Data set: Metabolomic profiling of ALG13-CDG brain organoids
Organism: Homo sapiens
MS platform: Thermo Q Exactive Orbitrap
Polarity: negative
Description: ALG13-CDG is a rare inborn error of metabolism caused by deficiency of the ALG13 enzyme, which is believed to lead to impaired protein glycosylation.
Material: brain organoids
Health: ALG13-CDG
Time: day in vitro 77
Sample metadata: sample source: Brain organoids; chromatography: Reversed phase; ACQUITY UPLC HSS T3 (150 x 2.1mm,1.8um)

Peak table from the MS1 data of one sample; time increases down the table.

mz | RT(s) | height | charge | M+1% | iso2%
427.354 | 1926 | 5.2e5 | - | - | -
397.343 | 1926 | 9.3e5 | - | - | -
337.322 | 1927 | 4.9e6 | 1 | 22 | 2
87.045 | 1928 | 1.7e7 | - | - | -
257.240 | 1929 | 1.2e6 | - | - | -
367.244 | 1930 | 1.7e6 | 1 | 17 | 34
587.508 | 1930 | 4.1e6 | 1 | 37 | 8
601.524 | 1930 | 1.4e6 | 1 | 40 | -
381.259 | 1930 | 7.0e5 | - | - | -
130.944 | 1931 | 1.1e7 | 1 | 1 | -
511.474 | 1931 | 1.1e6 | 1 | 34 | -
337.235 | 1931 | 9.2e5 | 1 | 23 | -
701.594 | 1931 | 8.1e5 | 1 | 53 | -
315.253 | 1931 | 6.4e5 | 1 | 23 | -
443.386 | 1932 | 9.1e5 | - | - | -
75.009 | 1932 | 6.9e5 | - | - | -
524.379 | 1932 | 6.2e5 | - | - | -
558.403 | 1932 | 5.6e5 | - | - | -
526.460 | 1933 | 8.5e5 | 1 | 38 | -
523.376 | 1934 | 1.9e6 | - | - | -
499.331 | 1934 | 1.1e6 | 1 | 29 | 28
532.386 | 1935 | 1.0e6 | - | - | -
539.371 | 1935 | 7.3e5 | 1 | 34 | -
425.338 | 1936 | 8.6e5 | 1 | 27 | -
917.474 | 1937 | 1.0e6 | 2 | 84 | -
326.269 | 1937 | 8.1e5 | 1 | 25 | -
75.009 | 1939 | 1.2e6 | - | - | -
130.944 | 1940 | 1.1e7 | - | - | -
110.976 | 1941 | 1.1e6 | - | - | -
87.045 | 1941 | 1.7e7 | - | - | -
432.385 | 1941 | 1.1e6 | 1 | 29 | -
87.045 | 1943 | 1.7e7 | - | - | -
417.333 | 1944 | 8.5e5 | 1 | 30 | -
115.921 | 1945 | 1.7e7 | - | - | -
456.389 | 1945 | 1.2e6 | - | - | -
531.475 | 1947 | 6.1e5 | - | - | -
339.301 | 1948 | 8.0e5 | 1 | 25 | -
130.944 | 1950 | 1.0e7 | - | - | -
87.045 | 1951 | 1.6e7 | - | - | -
536.444 | 1951 | 6.1e5 | - | - | -
